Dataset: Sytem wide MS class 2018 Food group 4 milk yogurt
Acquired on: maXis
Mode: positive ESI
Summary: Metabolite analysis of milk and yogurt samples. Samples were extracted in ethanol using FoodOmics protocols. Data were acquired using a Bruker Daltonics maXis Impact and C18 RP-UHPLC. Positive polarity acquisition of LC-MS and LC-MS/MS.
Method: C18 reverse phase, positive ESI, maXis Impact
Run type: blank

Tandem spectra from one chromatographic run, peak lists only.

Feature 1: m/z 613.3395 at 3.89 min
613.3387,100

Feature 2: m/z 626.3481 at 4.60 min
393.9696,3
456.9915,2
477.9901,2
478.9924,5
540.0093,3
541.0099,12
559.0198,3
622.0284,5
623.0316,100
624.0361,27
626.3494,6

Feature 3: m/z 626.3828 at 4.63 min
393.9731,2
394.9706,2
415.9753,3
456.9892,3
476.9982,3
478.9912,4
540.0071,2
541.0079,11
542.0091,2
559.0200,5
622.0304,5
623.0317,100
624.0339,27

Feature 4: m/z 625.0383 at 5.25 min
393.9707,3
455.9883,2
475.9939,2
477.9895,4
540.0060,12
558.0174,4
622.0291,100
623.0318,19

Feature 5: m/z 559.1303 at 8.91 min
287.0111,4
559.1325,100

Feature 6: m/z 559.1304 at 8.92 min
299.0624,4
559.1323,100

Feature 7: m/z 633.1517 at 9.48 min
225.0615,1
299.0631,2
301.0582,2
355.0714,2
356.0698,3
357.0742,3
633.1496,100

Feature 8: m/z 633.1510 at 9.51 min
301.0648,3
356.0777,4
357.0713,5
633.1517,100

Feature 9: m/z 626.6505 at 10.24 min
284.8118,4
289.9489,4
351.9578,4
456.9898,7
476.9898,5
540.0054,4
541.0140,16
542.0068,9
559.0125,4
560.0244,3
622.0269,4
623.0323,100
624.0334,74
625.0379,9

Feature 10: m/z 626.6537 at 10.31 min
393.9688,4
414.9859,4
415.9687,4
456.9848,4
477.9952,4
478.9896,4
540.0052,5
541.0107,15
542.0128,7
559.0201,8
622.0215,5
623.0303,100
624.0316,65
625.0344,7

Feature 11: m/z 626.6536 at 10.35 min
289.9454,5
393.9723,5
413.9743,5
457.9884,5
476.9980,4
478.9936,7
541.0115,16
542.0124,8
559.0187,9
560.0228,4
622.0290,6
623.0330,100
624.0330,66
625.0389,8

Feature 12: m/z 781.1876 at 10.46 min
225.0528,3
285.0068,2
299.0600,3
355.0755,3
357.0696,4
361.0279,2
373.1054,3
781.1866,100

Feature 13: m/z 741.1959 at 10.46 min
149.0449,22
167.0572,28
225.0430,26
239.0960,30
281.0520,22
299.0615,100
300.0625,38
355.0689,26
359.0283,50
360.0283,14
415.0350,30
416.0362,15
417.0333,14
429.0869,14

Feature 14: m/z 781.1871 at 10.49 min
355.0691,6
357.0689,5
781.1865,100

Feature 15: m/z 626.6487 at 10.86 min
190.9056,5
290.9434,3
394.9750,4
476.9924,5
477.9924,6
478.9977,6
540.0062,3
541.0110,16
542.0042,3
559.0139,5
622.0505,3
623.0307,100
624.0337,65
625.0356,10

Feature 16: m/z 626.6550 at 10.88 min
247.9312,4
395.9672,4
456.9892,4
477.0002,6
478.9892,5
540.0062,6
541.0044,15
542.0114,8
559.0312,5
560.0285,4
622.0377,5
623.0312,100
624.0333,65
625.0402,8

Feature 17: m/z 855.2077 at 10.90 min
223.0656,4
285.0113,4
355.0712,9
373.1010,4
855.2067,100

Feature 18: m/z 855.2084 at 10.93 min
190.9016,8
299.0608,5
355.0679,5
356.0692,6
357.0675,7
855.2084,100

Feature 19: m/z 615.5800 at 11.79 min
151.0484,5
615.5775,100

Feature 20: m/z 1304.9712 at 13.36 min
266.9041,2
701.9612,100
702.9628,16
703.9608,51
704.9631,6
705.9658,2
711.9575,11
713.9467,4
1304.9668,12

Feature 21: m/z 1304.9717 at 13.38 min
282.8795,3
622.0260,3
681.9495,2
701.9601,100
702.9669,7
703.9565,40
704.9688,4
705.9534,2
711.9545,9
713.9501,3
1304.9719,11

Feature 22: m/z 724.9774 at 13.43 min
248.9006,4
582.0169,11
602.0294,5
637.9493,7
644.0040,8
681.9568,19
683.9667,7
701.9630,100
702.9611,24
703.9606,53
704.9553,5
711.9494,10
713.9539,4
724.9724,6

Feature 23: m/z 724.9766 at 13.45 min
582.0157,5
602.0248,6
622.0327,4
637.9466,3
681.9595,8
682.9576,4
683.9522,6
701.9602,100
702.9636,15
703.9586,49
704.9642,7
705.9734,3
711.9609,11
724.9769,4
